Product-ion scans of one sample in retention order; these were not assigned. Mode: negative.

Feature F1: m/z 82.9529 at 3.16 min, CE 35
# M/Z	rel_int
66.9580	5
82.9529	100

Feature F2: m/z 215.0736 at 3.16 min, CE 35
# M/Z	rel_int
59.0391	1
64.9692	1
65.9571	11
66.9649	21
85.0283	1
92.0494	2
93.0529	3
94.0368	1
114.9354	1
138.0387	3
139.0422	2
142.9965	3
143.0061	1
144.0000	5
144.0080	4
147.1000	8
149.1157	12
158.0075	2
159.0109	3
171.0196	1
172.0033	1
215.0737	100

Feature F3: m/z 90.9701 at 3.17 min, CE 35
# M/Z	rel_int
50.0025	24
59.0127	8
59.9661	16
61.0298	4
74.9896	100
75.9610	20
90.9703	85

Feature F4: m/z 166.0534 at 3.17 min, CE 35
# M/Z	rel_int
79.9562	48
80.9640	4
166.0536	100

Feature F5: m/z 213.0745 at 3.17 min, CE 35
# M/Z	rel_int
63.9613	9
64.9691	19
65.9685	1
66.9649	1
92.0494	3
93.0527	3
94.0367	1
134.0272	1
136.0428	2
137.0464	2
141.0006	4
142.0043	4
146.0965	1
147.1000	7
148.1124	2
149.1156	12
156.0118	1
157.0153	2
213.0781	100

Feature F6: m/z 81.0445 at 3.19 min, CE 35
# M/Z	rel_int
64.0181	5
65.0133	17
69.8858	1
81.0446	100

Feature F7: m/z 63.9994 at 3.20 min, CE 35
# M/Z	rel_int
62.5636	1
63.9613	3
63.9914	100
63.9995	42

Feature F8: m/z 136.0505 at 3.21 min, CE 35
# M/Z	rel_int
63.9612	43
65.0132	37
87.0519	34
118.0398	58
136.0509	100

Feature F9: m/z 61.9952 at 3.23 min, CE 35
# M/Z	rel_int
60.9919	1
61.9872	100
61.9952	40

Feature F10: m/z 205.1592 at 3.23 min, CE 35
# M/Z	rel_int
56.9946	8
59.9841	1
72.9685	1
125.8988	1
166.0534	5
189.1278	1
205.1593	100

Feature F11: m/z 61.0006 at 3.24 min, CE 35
# M/Z	rel_int
60.9919	100

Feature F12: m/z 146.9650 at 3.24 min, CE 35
# M/Z	rel_int
61.9872	100
119.0241	4

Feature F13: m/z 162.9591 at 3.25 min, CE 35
# M/Z	rel_int
56.9946	100
61.9871	4
82.0398	5
119.0491	3
120.0433	2
121.0509	20
122.9665	43
135.0441	3
136.0505	5
140.9772	30
162.9592	8

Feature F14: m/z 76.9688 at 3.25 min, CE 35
# M/Z	rel_int
59.9661	4
59.9841	2
76.9689	100

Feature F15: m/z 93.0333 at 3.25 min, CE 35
# M/Z	rel_int
65.0133	3
65.0385	2
65.9974	1
73.0103	4
74.9896	2
76.9863	1
93.0334	100

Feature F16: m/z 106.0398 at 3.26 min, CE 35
# M/Z	rel_int
50.0615	2
59.9952	2
64.0181	9
65.0133	17
68.9983	2
76.8821	2
79.0291	1
86.8985	2
106.0399	100

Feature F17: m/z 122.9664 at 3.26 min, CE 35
# M/Z	rel_int
56.9946	48
58.0287	22
59.9841	26
60.9919	13
64.0182	14
76.0522	10
81.0446	100
82.0287	27
82.9528	21
95.0125	11
96.0443	13
103.9290	9

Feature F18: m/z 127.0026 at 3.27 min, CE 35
# M/Z	rel_int
58.8996	3
68.9970	10
71.0127	8
74.0464	4
80.8956	3
86.9439	4
99.0074	11
127.0027	100

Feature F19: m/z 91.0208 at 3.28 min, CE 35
# M/Z	rel_int
50.0024	46
59.0125	8
59.9660	17
64.0181	12
68.8969	4
74.9896	100
75.9610	19
91.0209	57

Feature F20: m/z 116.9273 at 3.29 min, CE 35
# M/Z	rel_int
71.0492	1
73.0282	2
89.0646	1
90.0086	1
95.8907	1
99.9246	16
116.9274	100

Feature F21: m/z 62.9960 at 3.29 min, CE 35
# M/Z	rel_int
60.9919	1
62.9962	100

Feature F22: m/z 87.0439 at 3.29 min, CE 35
# M/Z	rel_int
59.1640	3
64.1324	3
66.7227	3
67.4968	3
69.6884	3
72.7532	3
75.9341	3
87.0440	100

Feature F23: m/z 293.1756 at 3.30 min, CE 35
# M/Z	rel_int
61.9872	7
71.0128	6
146.9653	4
192.1151	5
219.8790	4
219.8904	3
220.1466	44
221.1544	100
236.1053	81
293.1778	25

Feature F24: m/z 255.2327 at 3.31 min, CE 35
# M/Z	rel_int
255.2331	100

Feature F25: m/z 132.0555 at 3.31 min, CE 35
# M/Z	rel_int
65.0133	11
65.0431	6
67.0290	73
74.0932	6
76.0235	6
77.0134	13
81.0446	21
91.0290	100
92.0409	5
93.0003	14
97.9848	6
105.0447	27
132.0557	80

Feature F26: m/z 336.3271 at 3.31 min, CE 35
# M/Z	rel_int
51.8948	2
58.0287	5
58.0470	2
73.0187	2
100.8850	2
113.0434	2
155.0072	2
195.1298	2
226.9061	4
235.0055	2
244.8315	2
254.9053	2
262.9901	2
274.8816	2
318.8878	3
324.0739	2
336.3276	100

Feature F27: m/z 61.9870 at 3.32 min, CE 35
# M/Z	rel_int
60.9920	1
61.9872	100
61.9953	38

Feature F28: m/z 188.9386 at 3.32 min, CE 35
# M/Z	rel_int
56.9946	91
59.9841	17
82.9529	6
83.0127	6
85.0083	4
105.0145	4
106.0398	2
112.0154	2
147.0667	2
162.9594	4
188.9387	100

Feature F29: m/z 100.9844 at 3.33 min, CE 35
# M/Z	rel_int
56.9946	100
57.0185	17
58.0287	29
60.9919	46
62.0625	20
84.9500	24

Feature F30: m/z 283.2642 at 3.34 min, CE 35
# M/Z	rel_int
283.2643	100

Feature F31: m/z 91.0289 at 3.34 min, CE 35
# M/Z	rel_int
50.0024	21
59.9661	8
64.0485	3
74.9896	65
75.9610	8
75.9885	3
75.9952	4
91.0290	100

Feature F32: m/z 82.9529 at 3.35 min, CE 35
# M/Z	rel_int
66.9580	6
82.9530	100

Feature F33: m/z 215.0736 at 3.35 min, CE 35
# M/Z	rel_int
63.9612	1
65.9571	10
66.9649	20
85.0282	2
92.0494	2
93.0527	4
93.9757	1
94.0365	1
114.9352	1
138.0384	3
139.0419	2
142.9967	3
144.0002	4
144.0081	4
147.0999	8
149.1156	13
158.0073	2
159.0109	2
171.0194	1
172.0031	1
215.0737	100

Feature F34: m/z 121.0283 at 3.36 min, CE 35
# M/Z	rel_int
65.9974	31
93.0335	29
94.9918	7
121.0286	100

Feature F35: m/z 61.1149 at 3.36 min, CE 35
# M/Z	rel_int
60.9919	100

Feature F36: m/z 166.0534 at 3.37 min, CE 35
# M/Z	rel_int
79.9562	45
80.9640	4
166.0536	100

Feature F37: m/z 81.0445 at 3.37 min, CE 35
# M/Z	rel_int
64.0181	5
65.0133	18
81.0446	100

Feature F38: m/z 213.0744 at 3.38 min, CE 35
# M/Z	rel_int
63.9613	9
64.9691	20
65.9685	2
66.9649	1
92.0494	3
93.0334	1
93.0527	3
134.0272	1
136.0429	3
137.0465	2
141.0006	3
142.0042	5
146.0965	1
147.0999	8
148.1122	1
149.1156	11
156.0116	2
157.0153	2
213.0781	100

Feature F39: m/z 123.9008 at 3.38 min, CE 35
# M/Z	rel_int
61.9872	3
82.0285	2
82.0399	4
83.0610	1
123.9010	100

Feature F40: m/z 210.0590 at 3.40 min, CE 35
# M/Z	rel_int
61.9871	2
63.9612	14
64.9691	16
80.9641	1
92.0493	10
121.0284	2
122.0318	2
124.9902	2
134.0271	2
141.0006	71
156.0116	57
183.0666	2
210.0590	100

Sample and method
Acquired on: Q Exactive
Setting: Puget Sound seawater, 8 m depth, summer
Time: 24 hours
Treatment: 13C7,15N-labelled homarine
Dose: 90 nM
Latitude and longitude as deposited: 48.15 N, 123.01 W
Method: HILIC negative mode DDA
Material: marine particulate matter on filter
Study: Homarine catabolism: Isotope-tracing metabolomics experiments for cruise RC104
